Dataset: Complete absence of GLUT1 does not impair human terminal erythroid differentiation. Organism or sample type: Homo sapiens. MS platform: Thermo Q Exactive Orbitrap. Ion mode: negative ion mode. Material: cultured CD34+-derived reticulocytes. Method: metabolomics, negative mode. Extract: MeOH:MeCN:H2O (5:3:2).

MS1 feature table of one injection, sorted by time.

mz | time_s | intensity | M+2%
227.0142 | 166 | 4.9e3 | -
191.1068 | 166 | 2.1e4 | -
151.0388 | 166 | 2.0e4 | -
381.3374 | 166 | 1.1e4 | -
135.0492 | 166 | 9.6e3 | -
216.0541 | 166 | 8.0e3 | -
393.3120 | 166 | 7.9e3 | -
125.8987 | 166 | 7.9e3 | -
145.0856 | 166 | 7.8e3 | -
255.1962 | 166 | 7.4e3 | -
213.0550 | 166 | 7.1e3 | -
109.0392 | 166 | 6.8e3 | -
130.0495 | 166 | 6.6e3 | -
99.0072 | 166 | 5.9e3 | -
311.2954 | 166 | 5.8e3 | -
112.9977 | 166 | 5.5e3 | -
96.0075 | 166 | 5.3e3 | -
156.0654 | 167 | 1.1e4 | -
153.0909 | 167 | 6.4e3 | -
231.0868 | 167 | 6.1e3 | -
536.4068 | 167 | 2.2e4 | -
578.3464 | 167 | 1.2e4 | -
530.3248 | 167 | 7.8e3 | -
197.0134 | 167 | 7.3e3 | -
407.3161 | 168 | 1.8e4 | -
285.0829 | 168 | 1.2e4 | -
237.1492 | 168 | 9.3e3 | -
298.0466 | 168 | 6.9e3 | -
190.0136 | 168 | 5.1e3 | -
305.2484 | 169 | 5.0e4 | -
547.4213 | 169 | 1.8e4 | -
788.5212 | 169 | 1.6e4 | -
595.3720 | 169 | 1.1e4 | -
231.1749 | 169 | 6.3e3 | -
725.9945 | 169 | 9.2e3 | -
313.2384 | 169 | 6.9e3 | -
462.1167 | 169 | 6.5e3 | -
115.0022 | 169 | 5.2e3 | -
461.3485 | 170 | 8.1e3 | -
136.0390 | 170 | 6.1e3 | -
421.2954 | 170 | 1.7e4 | -
859.5359 | 170 | 1.7e4 | -
313.1647 | 170 | 1.2e4 | -
257.1027 | 170 | 7.2e3 | -
677.4488 | 170 | 7.1e3 | -
311.1169 | 170 | 7.0e3 | -
99.0071 | 170 | 6.7e3 | -
229.1076 | 170 | 6.2e3 | -
259.1184 | 170 | 6.0e3 | -
303.2329 | 170 | 6.0e3 | -
895.5131 | 171 | 2.1e4 | -
355.2857 | 171 | 9.1e3 | -
221.0663 | 171 | 8.7e3 | -
257.1389 | 171 | 8.6e3 | -
616.3583 | 171 | 8.6e3 | -
539.3255 | 171 | 7.7e3 | -
168.0291 | 171 | 6.5e3 | -
481.3319 | 171 | 5.7e4 | -
598.4972 | 171 | 1.6e4 | -
367.2438 | 171 | 1.3e4 | -
140.9849 | 171 | 1.3e4 | -
270.2518 | 171 | 1.1e4 | -
158.0810 | 171 | 7.6e3 | -
87.0184 | 171 | 6.8e3 | -
161.9344 | 171 | 6.3e3 | -
194.9049 | 172 | 6.7e4 | -
138.8886 | 172 | 5.8e4 | -
150.8883 | 172 | 5.1e4 | -
180.0325 | 172 | 4.1e4 | -
118.8981 | 172 | 3.2e4 | -
397.2540 | 172 | 2.6e4 | -
341.2694 | 172 | 2.6e4 | -
615.3595 | 172 | 2.5e4 | -
152.8852 | 172 | 2.1e4 | -
199.0061 | 172 | 1.8e4 | -
483.2777 | 172 | 1.7e4 | -
529.2797 | 172 | 1.6e4 | -
866.4641 | 172 | 1.6e4 | -
120.8952 | 172 | 1.4e4 | -
621.4760 | 172 | 1.4e4 | -
436.2827 | 172 | 1.3e4 | -
850.4691 | 172 | 1.2e4 | -
596.3473 | 172 | 1.2e4 | -
125.8986 | 172 | 1.1e4 | -
299.0986 | 172 | 9.4e3 | -
337.2054 | 172 | 9.4e3 | -
910.4545 | 172 | 8.9e3 | -
591.3362 | 172 | 8.7e3 | -
822.4380 | 172 | 8.0e3 | -
267.1435 | 172 | 7.9e3 | -
773.5327 | 172 | 7.2e3 | -
397.2258 | 172 | 7.2e3 | -
146.9646 | 172 | 7.0e3 | -
217.8532 | 172 | 6.6e3 | -
189.0579 | 172 | 6.1e3 | -
775.5465 | 172 | 5.5e3 | -
647.3057 | 173 | 1.1e4 | -
126.9035 | 173 | 1.0e4 | -
399.2509 | 173 | 8.5e3 | -
442.2652 | 173 | 8.3e3 | -
341.1957 | 173 | 5.2e3 | -
614.3579 | 173 | 6.4e4 | -
755.5266 | 173 | 2.9e4 | -
682.5907 | 173 | 2.9e4 | -
821.6465 | 173 | 1.8e4 | -
757.5250 | 173 | 1.6e4 | -
746.5130 | 173 | 1.6e4 | -
570.3305 | 173 | 1.5e4 | -
240.0764 | 173 | 1.1e4 | -
867.4662 | 173 | 8.9e3 | -
682.5480 | 173 | 8.8e3 | -
684.5887 | 173 | 8.0e3 | -
656.4585 | 173 | 7.9e3 | -
471.2733 | 173 | 6.4e3 | -
571.3255 | 174 | 1.4e4 | -
168.9982 | 174 | 6.2e3 | -
131.0336 | 174 | 5.3e3 | -
243.1597 | 174 | 5.3e3 | -
242.1757 | 174 | 4.9e4 | -
131.9888 | 174 | 1.7e4 | -
175.0785 | 174 | 7.4e3 | -
261.0254 | 174 | 6.7e3 | -
110.9985 | 174 | 2.8e4 | -
118.0144 | 174 | 2.1e4 | -
309.1741 | 174 | 1.7e4 | -
133.9903 | 174 | 1.7e4 | -
149.9932 | 174 | 1.2e4 | -
113.0593 | 174 | 1.1e4 | -
366.2207 | 174 | 1.0e4 | -
100.9243 | 174 | 9.0e3 | -
113.0228 | 174 | 8.4e3 | -
207.1051 | 174 | 7.9e3 | -
90.0082 | 174 | 7.5e3 | -
138.8587 | 174 | 7.2e3 | -
126.9344 | 175 | 1.2e4 | -
117.0178 | 175 | 1.0e4 | -
102.0180 | 175 | 9.4e3 | -
112.0137 | 175 | 7.8e3 | -
167.0190 | 175 | 7.8e3 | -
118.0031 | 175 | 6.3e3 | -
96.0075 | 175 | 6.0e3 | -
457.2578 | 175 | 1.4e4 | -
141.0907 | 175 | 1.1e4 | -
239.1284 | 175 | 1.1e4 | -
79.9558 | 175 | 9.2e3 | -
130.0495 | 175 | 6.4e3 | -
495.3177 | 176 | 2.0e4 | -
715.5110 | 176 | 1.4e4 | -
441.2628 | 176 | 5.4e4 | -
323.2204 | 176 | 5.4e4 | -
569.3283 | 176 | 4.4e4 | -
681.5505 | 176 | 4.4e4 | -
353.1631 | 176 | 3.7e4 | -
590.3381 | 176 | 3.0e4 | -
313.1914 | 176 | 2.7e4 | -
897.8124 | 176 | 2.4e4 | -
443.2591 | 176 | 2.4e4 | -
340.2031 | 176 | 2.1e4 | -
431.2111 | 176 | 2.1e4 | -
515.2813 | 176 | 1.9e4 | -
421.1478 | 176 | 1.7e4 | -
797.5545 | 176 | 1.2e4 | -
227.0142 | 176 | 1.1e4 | -
160.9420 | 176 | 8.4e3 | -
729.6252 | 176 | 6.9e4 | 30
462.2987 | 176 | 3.7e4 | -
561.4373 | 176 | 3.0e4 | -
353.2100 | 176 | 2.9e4 | -
533.4548 | 176 | 2.9e4 | -
168.9882 | 176 | 2.7e4 | -
655.4561 | 176 | 2.7e4 | -
248.9728 | 176 | 2.6e4 | -
706.5711 | 176 | 2.1e4 | -
684.9567 | 176 | 2.0e4 | -
613.5597 | 176 | 1.8e4 | -
731.4362 | 176 | 1.6e4 | -
353.1998 | 176 | 1.6e4 | -
724.5212 | 176 | 1.5e4 | -
166.0134 | 176 | 1.4e4 | -
687.4732 | 176 | 1.3e4 | -
327.1803 | 176 | 1.3e4 | -
683.5943 | 176 | 1.2e4 | -
420.1532 | 176 | 1.2e4 | -
155.1065 | 176 | 1.1e4 | -
241.1078 | 176 | 1.1e4 | -
169.1226 | 176 | 1.0e4 | -
136.9899 | 176 | 9.3e3 | -
183.1380 | 177 | 1.3e4 | -
257.1028 | 177 | 1.2e4 | -
229.1076 | 177 | 1.1e4 | -
99.0435 | 177 | 9.6e3 | -
237.1489 | 177 | 8.0e3 | -
672.4543 | 177 | 7.3e3 | -
726.4978 | 177 | 1.0e4 | -
331.2642 | 177 | 2.8e4 | -
705.4784 | 177 | 1.1e4 | -
159.1014 | 177 | 1.0e4 | -
77.9338 | 177 | 7.4e3 | -
685.4624 | 178 | 3.8e4 | -
475.3903 | 178 | 1.9e4 | -
809.5158 | 178 | 1.3e4 | -
547.4214 | 178 | 1.2e4 | -
741.5265 | 178 | 1.2e4 | -
866.4639 | 178 | 1.2e4 | -
135.0491 | 178 | 1.1e4 | -
239.1284 | 178 | 9.8e3 | -
299.1494 | 178 | 8.8e3 | -
100.9243 | 178 | 8.0e3 | -
788.5225 | 178 | 7.8e3 | -
393.3121 | 178 | 7.4e3 | -
227.1644 | 178 | 6.5e3 | -
227.1283 | 178 | 6.3e3 | -
700.4820 | 178 | 3.2e4 | -
725.4921 | 178 | 2.2e4 | -
156.9896 | 178 | 1.4e4 | -
818.5452 | 178 | 1.4e4 | -
868.6065 | 178 | 1.3e4 | -
593.3938 | 178 | 1.0e4 | -
843.5938 | 178 | 9.9e3 | -
745.1377 | 178 | 8.8e3 | -
597.3685 | 178 | 8.5e3 | -
112.0388 | 178 | 7.5e3 | -
168.0291 | 178 | 5.9e3 | -
611.5437 | 178 | 6.7e4 | -
710.9725 | 178 | 2.5e4 | -
814.5447 | 178 | 5.8e3 | -
211.1332 | 179 | 1.0e4 | -
167.0190 | 179 | 8.5e3 | -
224.0315 | 179 | 8.4e3 | -
111.0072 | 179 | 8.1e3 | -
724.4854 | 179 | 2.8e4 | -
377.2363 | 179 | 1.3e4 | -
150.9876 | 179 | 8.0e3 | -
476.3852 | 179 | 7.9e3 | -
452.2941 | 179 | 6.9e3 | -
197.0134 | 180 | 8.9e3 | -
255.0872 | 180 | 8.1e3 | -
461.3483 | 180 | 1.2e4 | -
228.2044 | 180 | 1.0e4 | -
215.1281 | 180 | 6.3e3 | -
125.8987 | 181 | 1.1e4 | -
748.5670 | 181 | 1.0e4 | -
522.3904 | 181 | 1.0e4 | -
212.9983 | 181 | 5.5e3 | -
404.3278 | 181 | 8.3e3 | -
613.5589 | 181 | 8.1e3 | -
141.9224 | 181 | 8.0e3 | -
466.3096 | 181 | 6.4e3 | -
714.5082 | 181 | 2.9e4 | -
819.5497 | 181 | 1.7e4 | -
205.1590 | 181 | 1.3e4 | -
700.9831 | 181 | 1.1e4 | -
135.9437 | 181 | 1.0e4 | -
99.0072 | 181 | 1.0e4 | -
144.0441 | 181 | 1.0e4 | -
367.2147 | 181 | 6.0e3 | -
267.2328 | 182 | 2.9e4 | -
747.5667 | 182 | 2.4e4 | -
127.0750 | 182 | 9.0e3 | -
307.2641 | 182 | 5.9e4 | -
441.2493 | 183 | 1.3e4 | -
363.1848 | 183 | 7.4e3 | -
381.2285 | 183 | 2.6e4 | -
427.2336 | 183 | 7.9e3 | -
297.0468 | 183 | 5.2e4 | -
544.4500 | 183 | 2.3e4 | 33
159.0287 | 183 | 9.0e3 | -
243.1597 | 183 | 8.0e3 | -
645.1301 | 184 | 5.8e4 | 78
314.0774 | 184 | 3.8e4 | -
315.0748 | 184 | 2.2e4 | -
367.3577 | 184 | 2.0e4 | -
803.5632 | 184 | 1.4e4 | -
535.3517 | 184 | 1.0e4 | -
671.9496 | 184 | 9.7e3 | -
539.3256 | 184 | 8.7e3 | -
571.4687 | 184 | 8.0e3 | -
311.2954 | 184 | 6.2e3 | -
242.2202 | 184 | 6.1e3 | -
554.4786 | 184 | 8.5e3 | -
144.0652 | 184 | 6.9e3 | -
150.0078 | 184 | 6.8e3 | -
112.0137 | 184 | 6.3e3 | -
479.3739 | 185 | 9.0e3 | -
287.1135 | 185 | 7.6e3 | -
190.0135 | 185 | 5.9e3 | -
237.1492 | 185 | 5.3e3 | -
255.1963 | 185 | 8.1e3 | -
118.0283 | 185 | 7.7e3 | -
172.1048 | 185 | 6.0e3 | -
499.3790 | 185 | 5.7e4 | -
568.3615 | 185 | 4.7e4 | -
854.5909 | 185 | 1.5e4 | -
795.5475 | 185 | 1.0e4 | -
125.8987 | 185 | 7.7e3 | -
112.0388 | 185 | 6.6e3 | -
179.9878 | 186 | 8.1e3 | -
146.9646 | 187 | 1.0e4 | -
677.4490 | 187 | 6.8e3 | -
643.5756 | 187 | 1.1e4 | -
155.1065 | 187 | 8.7e3 | -
84.0268 | 187 | 8.5e3 | -
167.0190 | 187 | 7.8e3 | -
130.9427 | 187 | 7.7e3 | -
141.9225 | 187 | 7.6e3 | -
212.9984 | 187 | 7.1e3 | -
327.1802 | 187 | 6.4e3 | -
125.0593 | 187 | 6.1e3 | -
423.0734 | 187 | 5.2e3 | -
558.3326 | 188 | 6.2e4 | -
582.3774 | 188 | 5.4e4 | -
585.3515 | 188 | 2.4e4 | -
705.4794 | 188 | 8.3e3 | -
366.1650 | 188 | 8.1e3 | -
241.1077 | 188 | 8.1e3 | -
183.1016 | 188 | 7.7e3 | -
259.1184 | 188 | 7.4e3 | -
255.0874 | 188 | 7.2e3 | -
87.0435 | 188 | 6.0e3 | -
569.3644 | 188 | 1.9e4 | -
561.3334 | 188 | 7.4e3 | -
417.3220 | 188 | 4.9e4 | -
393.2776 | 188 | 2.5e4 | -
403.3063 | 188 | 1.5e4 | -
115.0022 | 188 | 1.4e4 | -
508.3406 | 188 | 1.0e4 | -
363.1852 | 188 | 8.0e3 | -
183.0037 | 188 | 6.3e3 | -
213.0148 | 188 | 5.0e3 | -
583.3804 | 189 | 1.7e4 | -
805.5787 | 189 | 1.0e4 | -
690.5812 | 189 | 8.3e3 | -
671.4468 | 189 | 7.7e3 | -
822.5725 | 189 | 7.1e3 | -
198.0632 | 189 | 1.0e4 | -
426.1860 | 189 | 7.6e3 | -
536.3804 | 190 | 5.6e4 | -
967.5702 | 190 | 3.2e4 | -
421.1480 | 190 | 1.1e4 | -
850.4687 | 190 | 9.9e3 | -
487.4187 | 190 | 8.2e3 | -
846.5648 | 190 | 8.1e3 | -
404.3280 | 190 | 8.0e3 | -
152.0341 | 190 | 6.9e3 | -
655.4217 | 190 | 4.4e4 | -
479.3741 | 190 | 1.6e4 | -
755.5265 | 190 | 9.0e3 | -
333.2797 | 190 | 3.3e4 | -
599.5438 | 190 | 2.4e4 | -
476.3851 | 190 | 8.4e3 | -
130.0495 | 190 | 8.3e3 | -
118.0283 | 190 | 7.3e3 | -
211.1332 | 190 | 7.2e3 | -
227.0920 | 190 | 7.2e3 | -
111.0072 | 190 | 7.0e3 | -
297.2795 | 191 | 2.0e4 | -
217.8533 | 191 | 7.5e3 | -
403.2882 | 192 | 8.5e3 | -
125.8986 | 192 | 8.5e3 | -
87.0435 | 192 | 6.2e3 | -
158.9106 | 192 | 1.8e4 | -
571.1110 | 192 | 7.4e3 | -
736.5275 | 192 | 7.1e3 | -
521.3919 | 193 | 2.4e4 | -
818.5416 | 193 | 1.6e4 | -
578.3462 | 193 | 1.4e4 | -
125.8987 | 193 | 1.1e4 | -
597.3681 | 193 | 6.8e3 | -
393.3124 | 193 | 6.6e3 | -
307.2024 | 193 | 5.6e3 | -
136.0390 | 193 | 6.1e3 | -
295.2639 | 193 | 1.6e4 | -
701.5364 | 194 | 1.2e4 | -
179.9879 | 194 | 8.3e3 | -
255.0875 | 194 | 8.0e3 | -
561.4369 | 194 | 7.8e3 | -
166.0134 | 194 | 7.7e3 | -
369.2583 | 194 | 7.2e3 | -
202.9696 | 194 | 7.1e3 | -
213.0762 | 194 | 7.0e3 | -
175.0421 | 194 | 6.8e3 | -
152.0010 | 194 | 6.5e3 | -
96.0075 | 195 | 8.8e3 | -
144.0653 | 195 | 6.6e3 | -
241.1441 | 195 | 6.6e3 | -
102.9552 | 195 | 6.6e3 | -
136.9631 | 195 | 6.5e3 | -
170.0447 | 195 | 6.4e3 | -
112.0388 | 195 | 8.4e3 | -
325.3107 | 195 | 8.4e3 | -
143.0336 | 195 | 7.9e3 | -
207.1051 | 195 | 6.8e3 | -
162.9125 | 195 | 6.8e3 | -
144.0441 | 195 | 6.8e3 | -
163.0420 | 195 | 5.7e3 | -
125.8988 | 196 | 1.2e4 | -
195.0442 | 196 | 9.7e3 | -
112.0024 | 196 | 8.3e3 | -
160.9420 | 196 | 7.6e3 | -
150.0006 | 196 | 7.1e3 | -
